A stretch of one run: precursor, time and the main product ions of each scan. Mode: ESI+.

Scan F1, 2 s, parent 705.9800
705.9777[321]
685.9780[83]
645.0071[142]
644.0116[999]
603.0302[60]
602.0232[291]

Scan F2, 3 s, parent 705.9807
705.9785[407]
685.9779[59]
645.0132[192]
644.0086[999]
602.0252[202]
582.0370[40]
402.8784[41]
84.9609[59]

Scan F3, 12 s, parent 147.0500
117.0387[38]
105.0033[130]
102.9713[55]
100.0271[49]
96.9886[53]
88.9894[41]
88.9520[72]
86.9919[226]
85.9610[32]
84.9602[999]
84.0827[66]
83.0362[34]
69.9844[67]
68.9825[268]

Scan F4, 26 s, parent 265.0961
211.0490[91]
194.0401[61]
193.0385[753]
176.0322[79]
175.0279[999]
165.0438[179]
156.9810[73]
147.0320[430]
144.9955[55]
144.0480[79]
137.0463[84]
129.0225[394]
127.0065[40]
122.0709[156]
121.0658[74]
111.0123[53]
102.9708[63]
86.0976[44]
84.9601[844]

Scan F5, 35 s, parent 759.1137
623.0304[151]
622.0296[999]
138.0916[150]
122.0679[43]
121.0645[358]

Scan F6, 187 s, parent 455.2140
322.1391[40]
294.1456[104]
237.1228[32]
232.1444[43]
224.0738[109]
223.0710[999]
196.0791[82]
195.0765[754]
173.0934[34]
166.0501[43]
161.0706[36]
132.0662[37]
122.0606[38]
116.0700[73]

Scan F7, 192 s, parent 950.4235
950.4218[999]
835.3538[55]
787.3764[40]
726.3364[29]
708.3358[30]
707.3362[74]
665.2983[38]
652.3160[47]
651.3099[64]
650.3197[291]
568.2335[53]
558.2750[35]
554.2643[49]
553.2609[55]
440.2173[29]
398.1721[51]
384.1939[73]
383.1922[446]
366.1392[77]
301.1220[36]
274.0929[31]
261.1248[38]
233.1350[31]
226.1181[32]
204.0870[148]
186.0734[30]
173.0909[36]
163.0608[34]

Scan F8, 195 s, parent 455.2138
349.0844[105]
322.1392[74]
294.1451[111]
232.1456[33]
224.0744[148]
223.0714[999]
217.0604[61]
196.0799[80]
195.0766[688]
187.0534[37]
185.0560[31]
161.0696[35]
160.0425[98]
116.0709[108]

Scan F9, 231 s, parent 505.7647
503.2823[31]
373.2099[51]
257.0695[61]
256.0687[161]
255.0650[999]
199.1070[41]
173.1293[30]
147.1146[30]
129.1030[31]
120.0809[185]
116.0710[33]
86.0975[46]
70.0650[33]

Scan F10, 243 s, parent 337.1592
270.1271[67]
257.0741[31]
256.0677[70]
255.0647[355]
233.0918[53]
225.0988[45]
218.1545[66]
217.1401[50]
216.1375[267]
215.1287[56]
203.1263[146]
202.1230[999]
201.1151[70]
189.1169[37]
188.1085[71]
175.0981[31]
174.0901[61]
171.1131[38]
143.1175[76]
130.0632[77]
117.0734[36]
101.0726[40]
84.0445[47]

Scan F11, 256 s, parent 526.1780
524.2634[40]
523.3015[53]
521.1702[45]
512.2671[57]
507.1531[47]
505.1640[94]
504.1669[341]
503.1613[999]
487.1441[37]
486.1546[145]
485.1496[795]
467.1437[39]
423.2032[93]
406.2073[53]
405.1998[59]
387.1828[145]
375.1794[52]
370.1713[49]
369.1767[92]
351.2334[59]
333.2245[54]
239.0662[33]
214.9518[59]
195.1126[36]
173.0961[39]
148.0045[53]
126.0226[44]
93.0719[34]

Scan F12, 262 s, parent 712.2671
712.2680[999]
569.2308[24]
568.2257[92]
552.2152[52]
551.2178[209]
550.2154[593]
534.2462[46]
532.2034[22]
409.2347[25]

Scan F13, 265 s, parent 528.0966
470.1811[34]
368.1498[31]
329.0335[158]
311.0235[104]
295.0547[35]
293.0144[54]
292.0481[31]
284.0455[32]
283.0436[523]
278.0500[123]
277.0474[999]
275.0403[70]
274.0394[714]
256.0692[79]
255.0663[432]
148.0040[128]

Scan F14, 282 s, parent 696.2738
696.2723[999]
680.2993[9]
576.2330[13]
536.2212[23]
535.2229[64]
534.2199[202]
519.2602[9]
518.2531[34]
516.2088[19]
497.0833[11]
423.0814[7]
148.0034[8]

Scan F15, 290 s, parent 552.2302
552.2303[999]
535.2289[6]
534.2164[23]

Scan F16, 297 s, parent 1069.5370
1053.5327[193]
1052.5345[339]
1051.5232[532]
1035.5231[187]
1034.5197[386]
1033.5178[559]
1016.5074[160]
1015.5103[388]
998.5032[165]
997.4908[185]
980.4878[141]
979.4849[222]
963.4804[170]
962.4832[257]
961.4763[556]
560.2624[251]
555.2482[277]
554.2474[873]
539.2827[225]
538.2802[677]
536.2379[230]
518.2261[278]
501.2184[319]
500.2133[999]
498.2854[185]
480.2779[250]
463.2699[200]
462.2675[560]

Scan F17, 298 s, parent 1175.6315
698.2836[54]
682.3215[33]
660.3336[53]
516.3022[54]
500.2896[63]
499.2915[165]
498.2887[560]
482.2819[49]
481.2808[157]
480.2785[470]
464.2698[63]
463.2712[240]
462.2673[999]
337.2553[40]

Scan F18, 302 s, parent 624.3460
622.0291[999]
558.0171[39]
540.0067[134]
477.9896[52]
475.9936[31]
429.3001[32]
393.9707[34]

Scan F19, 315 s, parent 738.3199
738.3195[999]
736.3077[22]
618.2844[26]
578.2522[12]
577.2706[70]
576.2654[187]
561.3127[18]
560.2997[64]
558.2601[25]
542.2921[25]
497.0853[16]
488.2701[14]
488.2304[13]
423.0900[17]
414.2964[21]
294.2151[13]
169.0446[22]
148.0043[19]

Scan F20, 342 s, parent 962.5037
529.0276[680]
507.1354[999]
441.3724[889]
423.3602[741]
337.2588[472]

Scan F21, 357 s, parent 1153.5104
1128.5245[48]
1127.5249[217]
1126.5155[569]
1125.5144[999]
1116.5070[37]
1115.5231[98]
1114.5341[240]
1113.5334[173]
1111.4954[34]
1110.5261[48]
1109.5111[159]
1108.5059[362]
1108.0027[48]
1107.4996[723]
979.4590[60]
541.1147[40]
523.0997[97]
481.0917[46]
395.0484[40]

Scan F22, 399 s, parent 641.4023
641.4023[999]
185.0424[47]

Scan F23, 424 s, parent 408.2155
408.2163[999]
406.2645[68]
405.2621[146]
402.1903[33]
155.0683[30]

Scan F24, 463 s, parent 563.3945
402.3431[251]
401.3385[999]
384.3320[90]
383.3282[454]
366.3192[57]
365.3208[82]
287.2688[59]
271.2037[83]
259.2455[55]
257.1960[110]
243.1738[73]
229.1554[85]
177.1262[386]
175.1132[89]
163.1113[126]
149.0988[77]
97.0664[70]

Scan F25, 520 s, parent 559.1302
559.1313[999]
357.0625[65]
356.0711[30]
355.0694[25]
300.0634[54]
285.0051[25]
283.0465[24]
281.0518[33]
226.0491[20]
224.0590[20]
223.0629[40]
184.8859[24]

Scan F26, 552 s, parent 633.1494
633.1497[999]
373.0977[25]
372.0986[14]
361.0311[25]
359.0245[15]
358.0678[19]
357.0669[56]
356.0701[57]
355.0691[59]
301.0589[36]
300.0592[15]
299.0632[19]
287.0132[13]
285.0032[19]
283.2630[20]
283.0508[14]
282.0471[16]
281.0479[23]
268.9981[24]
225.0485[48]
224.0659[15]
223.0967[13]
223.0623[21]
209.0297[16]
195.0996[19]
181.0854[15]
137.0596[21]
123.0439[19]

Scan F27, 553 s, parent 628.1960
625.4006[44]
625.0417[43]
429.0833[55]
373.0912[41]
372.0988[52]
371.0972[123]
360.0289[114]
359.0255[123]
357.0663[154]
356.0688[273]
355.0694[999]
342.0162[41]
341.0157[65]
300.0593[53]
299.0616[237]
297.0829[68]
287.0042[48]
286.0107[95]
285.0099[179]
281.0494[135]
268.0014[56]
266.9980[138]
225.0425[174]
224.0658[67]
223.0625[410]
207.0336[48]
167.0554[65]
73.0477[58]

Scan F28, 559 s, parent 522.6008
522.5958[999]
465.2475[49]
295.1146[59]
277.1438[44]
237.1093[55]
209.0791[54]
197.0779[75]
184.8906[42]
181.0531[71]
153.0553[42]
137.0584[79]
123.0401[43]

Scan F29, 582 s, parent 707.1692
707.1685[999]
447.1037[10]
431.1006[12]
429.0877[11]
373.1026[15]
372.1061[13]
361.0225[19]
360.0245[13]
359.0305[16]
358.0668[10]
357.0713[47]
356.0713[22]
355.0703[35]
343.0131[10]
341.0141[9]
301.0615[23]
300.0627[19]
299.0620[25]
283.0535[10]
281.0566[17]
267.9997[10]
227.0402[14]
225.0401[13]
224.0643[14]
223.0609[13]
209.0798[11]
149.0472[16]
73.0471[17]

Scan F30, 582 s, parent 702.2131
430.0892[166]
429.0864[230]
373.0846[92]
371.0987[229]
361.0331[147]
360.0253[175]
359.0265[591]
358.0695[70]
357.0709[201]
356.0737[288]
355.0701[999]
342.0116[83]
341.0191[204]
300.0644[140]
299.0619[605]
297.0824[72]
286.0091[102]
285.0084[217]
282.0543[115]
281.0500[189]
266.9976[209]
225.0443[157]
224.0667[163]
223.0645[317]
207.0291[122]
167.0537[67]
149.0455[113]
73.0452[153]

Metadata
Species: Acinonyx jubatus
Mass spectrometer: maXis
Sample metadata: treatment: original diet (Special Beef); material: feces; health: healthy; method: C18 positive ESI maXis
Study: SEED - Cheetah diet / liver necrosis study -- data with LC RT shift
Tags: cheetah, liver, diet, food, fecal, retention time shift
